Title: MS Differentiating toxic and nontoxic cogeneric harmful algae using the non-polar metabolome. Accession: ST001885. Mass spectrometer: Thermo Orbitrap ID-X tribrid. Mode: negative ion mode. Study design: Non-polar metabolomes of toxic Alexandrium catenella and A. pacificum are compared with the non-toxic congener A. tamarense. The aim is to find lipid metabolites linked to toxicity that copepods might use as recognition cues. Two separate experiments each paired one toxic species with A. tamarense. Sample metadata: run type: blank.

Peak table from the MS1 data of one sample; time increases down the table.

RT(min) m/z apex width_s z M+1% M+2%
6.87 401.042 6.0e4 31 - - -
6.87 1635.395 5.7e4 4 - - -
6.87 477.018 5.7e4 12 - - -
6.87 481.013 5.3e4 37 - - -
6.87 511.021 5.2e4 50 - - -
6.87 695.540 5.1e4 4 - - -
6.87 582.880 5.1e4 5 - - -
6.87 825.037 5.0e4 79 - - -
6.87 420.992 5.0e4 33 - - -
6.87 661.067 4.9e4 42 - - -
6.87 585.017 4.8e4 9 - - -
6.87 677.005 4.7e4 7 - - -
6.87 307.002 4.7e4 9 - - -
6.87 543.027 4.6e4 13 - - -
6.87 1322.330 4.6e4 3 - - -
6.87 330.963 4.6e4 4 - - -
6.87 287.013 4.5e4 35 - - -
6.88 250.995 1.0e5 75 - - -
6.88 351.008 9.6e4 16 - - -
6.88 408.991 9.4e4 54 - - -
6.88 583.038 9.1e4 68 - - -
6.88 385.010 8.5e4 52 - - -
6.88 547.022 8.4e4 36 - - -
6.88 368.999 8.1e4 43 - - -
6.88 615.008 6.6e4 50 - - -
6.88 493.030 6.0e4 8 - - -
6.88 725.043 5.4e4 38 - - -
6.88 595.038 5.2e4 31 - - -
6.88 655.039 5.2e4 21 - - -
6.88 673.030 5.1e4 3 - - -
6.88 354.999 4.7e4 31 - - -
6.88 426.982 4.7e4 9 - - -
6.88 609.017 4.6e4 24 - - -
6.88 329.003 4.5e4 8 - - -
6.88 255.027 4.5e4 8 - - -
6.88 568.839 4.4e4 3 - - -
6.88 771.065 4.4e4 6 - - -
6.88 527.036 4.2e4 7 - - -
6.89 337.029 9.2e4 24 - - -
6.89 565.047 7.5e4 58 - - -
6.89 262.995 6.5e4 7 - - -
6.89 295.001 6.0e4 11 - - -
6.89 599.013 5.7e4 70 - - -
6.89 677.042 5.2e4 51 - - -
6.89 713.023 5.2e4 47 - - -
6.89 317.023 4.4e4 3 - - -
6.89 689.062 4.3e4 7 - - -
6.89 793.067 4.1e4 8 - - -
6.90 501.036 9.3e4 58 - - -
6.90 581.022 8.0e4 66 - - -
6.90 565.011 7.5e4 41 - - -
6.90 389.005 6.4e4 56 - - -
6.90 298.996 6.0e4 12 - - -
6.90 380.999 5.8e4 36 - - -
6.90 754.657 5.7e4 2 - - -
6.90 271.002 5.6e4 92 - - -
6.90 593.042 5.3e4 47 - - -
6.90 577.048 4.9e4 8 - - -
6.90 665.005 4.4e4 24 - - -
6.90 491.034 4.4e4 16 - - -
6.91 433.048 5.6e4 21 - - -
6.92 418.996 7.7e4 40 - - -
6.92 399.026 5.9e4 26 - - -
6.92 371.014 5.3e4 81 - - -
6.92 421.011 4.8e4 36 - - -
6.92 388.985 4.5e4 6 - - -
6.93 339.008 7.7e4 13 - - -
6.93 281.002 4.4e4 7 - - -
6.93 449.006 4.2e4 17 - - -
6.93 427.001 4.1e4 41 - - -
6.93 709.011 4.1e4 8 - - -
6.93 599.033 4.0e4 12 - - -
6.94 1718.423 1.1e5 3 1 139 86
6.94 1805.402 5.6e4 3 - - -
6.94 1709.417 4.6e4 3 1 131 109
6.94 1717.422 6.1e4 2 - - -
6.94 331.002 5.6e4 12 - - -
6.94 595.021 5.0e4 13 - - -
6.94 432.865 4.3e4 7 - - -
6.94 298.994 4.1e4 4 - - -
6.95 483.045 6.9e4 19 - - -
6.95 267.007 4.9e4 66 - - -
6.95 188.998 4.4e4 9 - - -
6.96 356.998 6.4e4 3 - - -
6.96 439.002 5.3e4 67 - - -
6.96 212.996 4.5e4 25 - - -
6.96 843.028 4.3e4 15 - - -
6.97 582.880 4.8e4 7 - - -
6.97 399.007 4.4e4 10 - - -
6.97 535.002 4.3e4 4 - - -
6.97 775.040 4.0e4 6 - - -
6.98 212.997 4.3e4 19 - - -
6.99 1751.428 7.6e4 3 - - -
6.99 319.000 4.3e4 20 - - -
6.99 425.005 4.1e4 25 - - -
6.99 313.012 4.0e4 4 - - -
7.01 1792.440 7.8e4 3 1 146 -
7.01 850.819 6.0e4 11 - - -
7.01 1784.433 5.7e4 3 1 91 -
7.01 1797.435 5.5e4 2 - - -
7.01 410.990 4.3e4 4 - - -
7.01 791.051 4.0e4 9 - - -
7.02 713.023 6.2e4 23 - - -
7.02 1879.427 6.2e4 2 1 176 -
7.02 316.986 6.0e4 66 - - -
7.02 298.996 4.9e4 13 - - -
7.02 458.989 4.7e4 61 - - -
7.02 329.003 4.4e4 8 - - -
7.03 383.014 6.3e4 13 - - -
7.03 356.998 6.2e4 7 - - -
7.03 797.042 4.6e4 30 - - -
7.03 461.023 4.5e4 4 - - -
7.03 681.036 4.1e4 8 - - -
7.04 348.992 6.3e4 21 - - -
7.04 665.620 6.3e4 3 - - -
7.04 777.036 4.8e4 30 - - -
7.04 761.024 4.8e4 25 - - -
7.04 503.015 4.6e4 37 - - -
7.04 529.011 4.4e4 18 - - -
7.04 738.662 4.1e4 2 - - -
7.04 324.991 4.0e4 9 - - -
7.05 230.989 5.4e4 56 - - -
7.05 783.027 4.5e4 29 - - -
7.06 283.001 9.3e4 92 - - -
7.06 1825.446 7.2e4 3 1 127 -
7.06 287.013 4.2e4 72 - - -
7.07 707.052 4.9e4 18 - - -
7.07 751.020 4.7e4 18 - - -
7.07 488.999 4.3e4 4 - - -
7.07 632.999 4.1e4 20 - - -
7.07 1955.440 9.8e4 4 1 103 89
7.08 1907.450 1.0e5 8 1 153 -
7.08 1866.459 6.3e4 3 1 99 -
7.08 1466.973 5.7e4 46 - - -
7.09 509.025 5.6e4 13 - - -
7.09 1953.439 5.5e4 3 - - -
7.10 467.014 8.1e4 12 - - -
7.10 513.036 6.7e4 71 - - -
7.10 527.016 6.6e4 14 - - -
7.10 577.011 5.8e4 86 - - -
7.10 723.027 4.9e4 29 - - -
7.10 501.019 4.9e4 4 - - -
7.10 829.049 4.9e4 30 - - -
7.10 811.058 4.8e4 25 - - -
7.10 366.983 4.7e4 24 - - -
7.10 582.880 4.6e4 30 - - -
7.11 601.029 9.6e4 55 - - -
7.11 633.035 9.2e4 13 - - -
7.11 490.995 6.6e4 10 - - -
7.11 319.002 5.5e4 18 - - -
7.11 231.005 5.2e4 10 - - -
7.11 312.973 5.2e4 4 - - -
7.11 655.039 5.0e4 18 - - -
7.11 589.901 4.9e4 8 - - -
7.11 547.002 4.6e4 42 - - -
7.11 279.007 4.6e4 7 - - -
7.11 673.030 4.5e4 12 - - -
7.11 755.033 4.4e4 8 - - -
7.11 609.054 4.4e4 5 - - -
7.11 659.071 4.4e4 18 - - -
7.11 743.070 4.1e4 8 - - -
7.11 330.963 4.1e4 4 - - -
7.12 712.578 1.1e5 4 - - -
7.12 1899.464 1.0e5 2 1 168 -
7.12 629.024 6.4e4 87 - - -
7.12 695.032 5.9e4 43 - - -
7.12 771.065 5.1e4 9 - - -
7.12 395.015 4.7e4 85 - - -
7.12 625.049 4.5e4 38 - - -
7.12 763.020 4.3e4 7 - - -
7.12 623.033 4.3e4 7 - - -
7.12 617.004 4.1e4 4 - - -
7.12 388.985 4.0e4 22 - - -
7.13 440.998 1.1e5 118 - - -
7.13 419.032 1.0e5 36 - - -
7.13 351.008 8.0e4 17 - - -
7.13 401.005 7.9e4 14 - - -
7.13 397.889 6.9e4 6 - - -
7.13 394.976 5.3e4 5 - - -
7.13 641.024 5.2e4 35 - - -
7.13 567.026 5.2e4 4 - - -
7.13 511.041 4.9e4 51 - - -
7.13 591.027 4.6e4 19 - - -
7.13 871.059 4.4e4 5 - - -
7.13 491.034 4.4e4 4 - - -
7.13 579.063 4.1e4 3 - - -
7.13 354.983 4.0e4 20 - - -
7.14 339.008 7.3e4 14 - - -
7.14 559.020 6.0e4 31 - - -
7.14 397.030 5.4e4 27 - - -
7.14 429.037 4.9e4 11 - - -
7.14 477.018 4.9e4 15 - - -
7.14 540.993 4.5e4 8 - - -
7.14 426.982 4.4e4 10 - - -
7.14 432.865 4.3e4 5 - - -
7.14 502.996 4.1e4 37 - - -
7.14 595.038 4.1e4 18 - - -
7.15 619.019 9.2e4 88 - - -
7.15 386.989 6.7e4 36 - - -
7.15 331.002 6.0e4 8 - - -
7.15 433.048 6.0e4 26 - - -
7.15 779.051 5.2e4 54 - - -
7.15 687.046 5.1e4 4 - - -
7.15 627.027 5.0e4 9 - - -
7.15 541.031 4.9e4 17 - - -
7.15 294.982 4.8e4 24 - - -
7.15 561.016 4.8e4 8 - - -
7.15 463.039 4.5e4 6 - - -
7.15 301.010 4.2e4 12 - - -
7.15 857.043 4.1e4 8 - - -
7.15 691.057 4.0e4 5 - - -
7.16 344.997 5.4e4 85 - - -
7.16 807.046 5.3e4 21 - - -
7.16 711.064 4.8e4 18 - - -
7.16 214.994 4.7e4 30 - - -
7.17 1941.478 5.1e4 3 1 100 -
7.17 543.047 4.8e4 100 - - -
7.17 577.031 4.5e4 7 - - -
7.17 815.033 4.4e4 28 - - -
7.17 436.987 4.3e4 23 - - -
7.17 809.042 4.1e4 26 - - -
7.18 693.036 6.6e4 21 - - -
7.18 230.989 5.2e4 118 - - -
7.18 521.915 4.9e4 28 - - -
7.18 416.998 4.4e4 4 - - -
7.19 336.993 5.4e4 15 - - -
7.20 1974.485 7.8e4 2 1 106 93
7.20 545.043 4.7e4 70 - - -
7.20 481.030 6.0e4 25 - - -
7.20 427.001 4.7e4 7 - - -
7.20 773.024 4.2e4 16 - - -
7.21 713.043 4.4e4 6 - - -
7.22 1978.476 8.9e4 4 1 99 -
7.22 751.020 4.3e4 25 - - -
7.23 783.027 4.3e4 34 - - -
7.23 709.031 4.3e4 4 - - -
7.23 691.040 4.1e4 13 - - -
7.23 795.027 4.1e4 8 - - -
7.24 356.998 5.9e4 5 - - -
7.24 296.997 4.1e4 16 - - -
7.25 649.010 4.7e4 29 - - -
7.25 298.996 4.7e4 13 - - -
7.25 409.010 4.6e4 98 - - -
7.25 286.996 4.3e4 14 - - -
7.26 327.007 4.7e4 9 - - -
7.26 657.075 4.4e4 9 - - -
7.27 629.060 5.5e4 21 - - -
7.27 245.005 4.4e4 28 - - -
7.27 847.039 4.2e4 6 - - -
7.29 262.995 5.6e4 6 - - -
7.29 657.888 4.0e4 11 - - -
7.30 665.005 4.0e4 28 - - -
7.31 401.042 5.2e4 53 - - -
7.32 740.678 4.6e4 3 - - -
7.32 356.998 4.1e4 4 - - -
7.33 332.998 1.0e5 154 - - -
7.33 331.002 4.9e4 15 - - -
7.35 572.997 4.6e4 25 - - -
7.35 324.992 4.2e4 10 - - -
7.36 643.059 4.8e4 10 - - -
7.36 493.050 4.1e4 6 - - -
7.36 575.052 4.1e4 8 - - -
7.37 354.983 4.3e4 26 - - -
7.38 367.000 4.1e4 19 - - -
7.39 306.999 5.3e4 76 - - -
7.39 1366.980 4.6e4 27 - - -
7.39 429.037 4.1e4 27 - - -
7.39 341.145 4.1e4 7 - - -
7.40 356.998 7.2e4 6 - - -
7.40 262.995 5.4e4 12 - - -
7.40 511.021 5.1e4 16 - - -
7.41 401.005 7.3e4 8 - - -
7.41 339.008 6.3e4 8 - - -
7.41 348.992 5.7e4 90 - - -
7.41 295.001 5.6e4 27 - - -
7.41 739.059 4.5e4 26 - - -
7.41 641.024 4.4e4 9 - - -
7.41 212.997 4.1e4 12 - - -
7.42 351.008 5.7e4 6 - - -
7.42 535.002 4.6e4 36 - - -
7.42 480.993 4.0e4 8 - - -
7.43 319.001 5.3e4 12 - - -
7.43 380.999 5.0e4 10 - - -
7.44 707.052 5.7e4 21 - - -
7.44 567.007 5.6e4 100 - - -
7.44 1765.952 4.3e4 37 - - -
7.44 791.052 4.3e4 4 - - -
7.45 331.001 5.3e4 6 - - -
7.45 298.994 4.5e4 12 - - -
7.45 470.989 4.2e4 10 - - -
7.46 218.989 8.7e4 48 - - -
7.46 312.992 5.8e4 48 - - -
7.46 351.007 4.9e4 4 - - -
7.46 615.027 4.0e4 6 - - -
7.47 761.024 4.3e4 30 - - -
7.47 659.014 4.1e4 21 - - -
7.48 388.985 4.4e4 25 - - -
7.49 336.993 5.9e4 14 - - -
7.50 368.999 7.6e4 7 - - -
7.50 386.989 5.8e4 57 - - -
7.50 583.001 5.2e4 78 - - -
7.51 350.988 8.6e4 34 - - -
7.51 495.009 5.9e4 84 - - -
7.51 645.055 5.4e4 32 - - -
7.51 829.049 4.9e4 43 - - -
7.51 807.027 4.7e4 7 - - -
7.51 561.016 4.5e4 31 - - -
7.51 399.006 4.4e4 7 - - -
7.51 691.040 4.3e4 8 - - -
7.51 363.008 4.1e4 3 - - -
7.52 379.000 5.7e4 138 - - -
7.52 477.018 4.7e4 18 - - -
7.52 697.011 4.7e4 43 - - -
7.52 761.061 4.6e4 3 - - -
7.52 301.012 4.2e4 3 - - -
7.53 356.998 6.7e4 8 - - -
7.53 319.000 5.8e4 14 - - -
7.53 265.011 5.1e4 57 - - -
7.53 698.873 4.7e4 22 - - -
7.53 416.997 4.3e4 6 - - -
7.54 280.986 5.6e4 81 - - -
7.55 563.032 6.8e4 109 - - -
7.55 289.009 4.0e4 29 - - -
7.57 400.985 5.0e4 23 - - -
7.59 351.008 7.3e4 9 - - -
7.59 356.998 7.3e4 6 - - -
7.59 159.975 5.6e4 56 - - -
7.60 785.043 4.7e4 31 - - -
7.60 623.033 4.3e4 3 - - -
7.61 775.040 5.4e4 84 - - -
7.61 252.991 5.3e4 117 - - -
7.61 383.014 4.8e4 14 - - -
7.61 427.001 4.2e4 36 - - -
7.62 336.992 5.3e4 7 - - -
7.63 401.005 6.9e4 34 - - -
7.63 331.002 4.3e4 16 - - -
7.64 379.020 5.0e4 49 - - -
7.64 319.001 4.9e4 17 - - -
7.64 327.007 4.5e4 12 - - -
7.64 493.030 4.5e4 28 - - -
7.64 629.043 4.3e4 20 - - -
7.64 615.027 4.3e4 14 - - -
7.64 735.046 4.1e4 17 - - -
7.64 687.007 4.0e4 9 - - -
7.64 535.022 4.0e4 6 - - -
7.65 701.023 6.1e4 69 - - -
7.65 213.015 4.8e4 24 - - -
7.65 839.052 4.2e4 17 - - -
7.65 643.059 4.1e4 9 - - -
7.65 433.048 4.0e4 6 - - -
7.66 173.436 6.8e4 16 - - -
7.66 351.007 5.7e4 3 - - -
7.66 545.006 5.2e4 51 - - -
7.66 368.998 5.0e4 5 - - -
7.66 329.003 4.8e4 42 - - -
7.66 267.007 4.0e4 27 - - -
7.67 625.049 4.5e4 13 - - -
7.67 272.997 4.0e4 15 - - -
7.68 488.999 4.9e4 7 - - -
7.68 345.016 4.8e4 4 - - -
7.68 321.016 4.5e4 4 - - -
7.68 380.999 4.3e4 12 - - -
7.68 543.027 4.3e4 6 - - -
7.69 351.007 4.6e4 4 - - -
7.69 673.030 4.1e4 23 - - -
7.71 356.998 6.1e4 4 - - -
7.71 507.009 4.3e4 4 - - -
7.71 649.030 4.3e4 11 - - -
7.71 617.004 4.0e4 20 - - -
7.72 336.993 5.4e4 18 - - -
7.72 399.006 4.7e4 25 - - -
7.72 627.045 4.3e4 7 - - -
7.72 298.995 4.0e4 11 - - -
7.72 1566.967 4.0e4 20 - - -
7.73 307.002 4.8e4 28 - - -
7.73 641.024 4.2e4 23 - - -
7.74 368.979 5.1e4 21 - - -
7.74 162.982 4.4e4 22 - - -
7.75 262.995 6.3e4 17 - - -
7.75 511.021 6.2e4 20 - - -
7.75 827.033 4.7e4 19 - - -
7.75 575.015 4.1e4 8 - - -
7.76 218.989 8.1e4 12 - - -
7.76 773.061 4.3e4 12 - - -
7.76 873.055 4.3e4 13 - - -
7.76 324.991 4.1e4 7 - - -
7.77 356.998 7.6e4 9 - - -
7.77 298.996 5.5e4 13 - - -
7.77 797.042 5.4e4 50 - - -
7.77 339.008 5.2e4 7 - - -
7.77 865.030 5.0e4 9 - - -
7.77 240.991 4.7e4 72 - - -
7.77 707.052 4.5e4 20 - - -
7.77 481.013 4.4e4 19 - - -
7.77 659.034 4.2e4 12 - - -
7.77 458.989 4.2e4 16 - - -
7.77 713.043 4.2e4 22 - - -
7.78 595.001 4.1e4 32 - - -
7.78 793.067 4.0e4 27 - - -
7.79 331.002 6.1e4 6 - - -
